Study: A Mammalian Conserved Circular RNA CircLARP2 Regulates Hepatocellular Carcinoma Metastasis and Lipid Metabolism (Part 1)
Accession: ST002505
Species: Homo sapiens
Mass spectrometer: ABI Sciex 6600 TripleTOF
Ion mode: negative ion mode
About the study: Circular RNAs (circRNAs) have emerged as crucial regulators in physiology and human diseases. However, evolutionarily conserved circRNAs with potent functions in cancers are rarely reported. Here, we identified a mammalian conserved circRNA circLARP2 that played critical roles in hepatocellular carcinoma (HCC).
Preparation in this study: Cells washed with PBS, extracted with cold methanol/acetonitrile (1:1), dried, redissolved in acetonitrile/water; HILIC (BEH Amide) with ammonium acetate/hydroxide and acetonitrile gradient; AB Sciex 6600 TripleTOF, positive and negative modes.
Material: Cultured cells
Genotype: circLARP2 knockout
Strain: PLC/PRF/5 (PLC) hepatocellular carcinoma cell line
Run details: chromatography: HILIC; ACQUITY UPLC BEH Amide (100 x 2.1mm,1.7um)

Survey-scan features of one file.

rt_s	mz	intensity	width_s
662	220.145	1.7e3	5
662	121.029	6.9e3	46
662	255.233	4.1e3	29
662	183.140	2.7e3	7
662	119.017	1.2e3	6
663	96.959	2.2e3	7
663	223.027	1.2e3	8
663	248.971	3.0e3	3
663	117.931	2.0e3	5
663	231.943	1.8e3	11
663	158.125	1.7e3	6
664	154.948	3.2e3	8
664	219.175	1.9e3	9
664	283.264	3.5e3	13
664	199.170	2.7e3	19
664	183.003	1.3e3	2
665	213.185	1.4e3	2
665	172.140	1.3e3	6
665	227.201	1.5e3	18
666	219.177	1.6e3	1
666	152.035	1.9e3	18
666	134.894	1.4e3	17
666	166.050	1.2e3	7
667	196.013	1.6e3	8
667	129.094	1.4e3	1
667	141.923	2.0e3	17
667	220.146	1.9e3	3
667	183.005	1.6e3	26
667	172.145	1.4e3	2
667	149.024	1.2e3	16
668	196.010	1.7e3	5
668	199.168	2.8e3	3
668	232.925	1.2e3	3
668	119.946	1.2e3	19
669	248.975	3.4e3	9
669	135.046	1.2e3	17
669	248.971	3.2e3	4
669	213.188	1.2e3	5
669	166.052	1.1e3	4
670	136.939	1.4e3	3
670	135.971	3.8e3	15
670	141.016	1.6e3	10
670	79.957	1.4e3	16
670	119.016	1.3e3	13
671	121.029	6.7e3	19
671	255.236	3.7e3	2
671	158.126	2.0e3	7
671	136.936	1.4e3	10
671	250.147	1.8e3	4
672	143.107	5.9e3	49
672	256.237	1.2e3	8
672	196.014	1.5e3	3
672	199.169	2.5e3	2
672	220.150	1.8e3	4
673	183.139	2.7e3	18
673	149.022	1.3e3	4
673	219.179	1.6e3	4
673	236.098	1.2e3	3
674	117.932	1.6e3	3
674	129.092	1.5e3	9
674	141.925	1.4e3	2
674	231.945	1.2e3	5
675	148.040	1.1e3	1
675	219.175	1.4e3	2
675	185.154	3.9e3	73
675	63.993	3.1e3	42
675	158.127	2.3e3	32
675	166.052	1.3e3	5
676	171.139	8.7e3	37
676	220.149	1.9e3	2
676	255.232	4.6e3	5
676	265.150	2.4e3	2
676	141.923	1.9e3	7
676	223.031	1.5e3	5
676	119.948	1.3e3	3
676	248.970	3.4e3	7
676	75.962	1.4e3	7
676	227.203	1.6e3	13
677	89.024	2.7e3	42
677	213.185	1.2e3	5
677	152.035	1.9e3	23
678	134.894	1.3e3	7
678	135.971	4.3e3	7
678	199.170	3.0e3	12
678	114.935	1.8e3	15
679	283.263	3.3e3	15
679	219.177	1.8e3	5
679	231.942	1.5e3	5
680	129.094	1.9e3	4
680	183.005	1.8e3	12
681	265.149	3.2e3	5
681	223.028	1.4e3	25
681	149.023	1.1e3	9
681	141.927	1.5e3	2
682	143.106	4.6e3	4
682	233.155	3.7e3	49
682	166.050	1.1e3	4
682	171.139	8.8e3	36
682	219.176	2.1e3	4
682	250.147	1.9e3	5
683	141.924	2.4e3	22
683	134.897	1.2e3	2
683	134.892	1.2e3	2
684	135.971	4.5e3	9
684	265.147	2.8e3	3
685	250.143	2.2e3	10
685	129.091	1.6e3	5
685	231.941	1.3e3	2
686	219.173	1.6e3	3
687	220.146	2.3e3	26
687	196.010	1.9e3	11
687	180.034	5.9e3	16
687	248.973	3.6e3	14
687	283.267	2.6e3	2
687	134.895	1.3e3	9
688	183.140	2.8e3	13
688	135.044	1.2e3	4
688	166.053	1.1e3	2
688	73.029	7.7e3	8
688	141.019	2.2e3	3
689	129.092	1.5e3	7
690	138.020	3.5e3	39
690	265.150	2.6e3	5
690	183.005	1.5e3	9
690	199.172	3.0e3	13
690	283.263	2.6e3	2
690	180.032	4.6e3	2
690	255.232	4.6e3	14
690	227.204	1.5e3	2
690	166.014	1.1e3	28
690	96.960	3.1e3	34
690	231.943	1.5e3	11
691	219.176	2.1e3	17
692	227.199	1.1e3	3
692	283.263	2.9e3	2
693	233.157	3.1e3	5
693	114.937	1.5e3	8
694	283.264	3.5e3	10
694	183.138	3.2e3	22
694	265.147	2.8e3	7
695	89.024	2.1e3	22
695	129.089	1.4e3	2
695	248.974	3.4e3	3
695	141.018	2.1e3	4
695	149.025	1.2e3	7
695	138.019	2.9e3	21
695	172.957	2.5e3	10
696	160.935	1.2e3	14
696	119.945	2.0e3	5
696	136.937	1.4e3	16
697	114.934	1.5e3	7
697	62.986	2.1e3	29
698	250.145	2.3e3	9
699	233.157	3.2e3	4
699	232.924	1.7e3	6
699	141.016	3.0e3	13
699	199.169	2.9e3	10
699	220.143	2.0e3	3
699	196.013	1.3e3	3
699	134.895	1.4e3	12
699	114.937	1.3e3	4
700	231.943	2.1e3	10
700	220.148	1.9e3	5
700	196.009	1.5e3	17
700	183.004	1.4e3	6
700	129.090	1.5e3	10
702	227.205	1.2e3	3
702	248.971	3.2e3	12
702	149.025	1.5e3	7
702	213.190	1.2e3	6
703	250.142	1.5e3	4
703	136.936	1.6e3	11
703	227.201	1.3e3	3
703	239.125	1.2e3	2
703	220.146	1.7e3	3
704	250.146	1.9e3	5
705	172.958	2.0e3	14
705	141.924	1.9e3	6
705	283.265	2.6e3	2
705	183.005	1.5e3	8
705	265.148	2.1e3	6
706	401.896	1.1e3	3
706	220.151	1.7e3	2
706	239.124	1.3e3	2
706	213.185	1.1e3	18
706	227.205	1.1e3	3
706	248.973	3.0e3	11
706	223.028	1.3e3	10
707	172.142	1.4e3	40
707	233.155	3.3e3	15
708	119.946	1.8e3	12
709	129.093	1.3e3	7
709	227.201	1.2e3	3
710	220.147	2.4e3	3
710	250.150	1.8e3	2
710	141.926	1.8e3	7
710	223.025	1.2e3	2
711	152.039	1.7e3	2
711	166.015	1.4e3	4
711	129.094	1.2e3	5
713	227.203	1.2e3	2
713	219.174	1.4e3	3
713	129.091	1.3e3	2
713	185.153	3.1e3	2
713	183.007	1.3e3	3
714	199.171	2.8e3	7
714	283.265	2.2e3	4
714	196.014	1.2e3	4
715	219.176	1.6e3	4
717	129.091	1.2e3	2
718	239.124	1.2e3	2
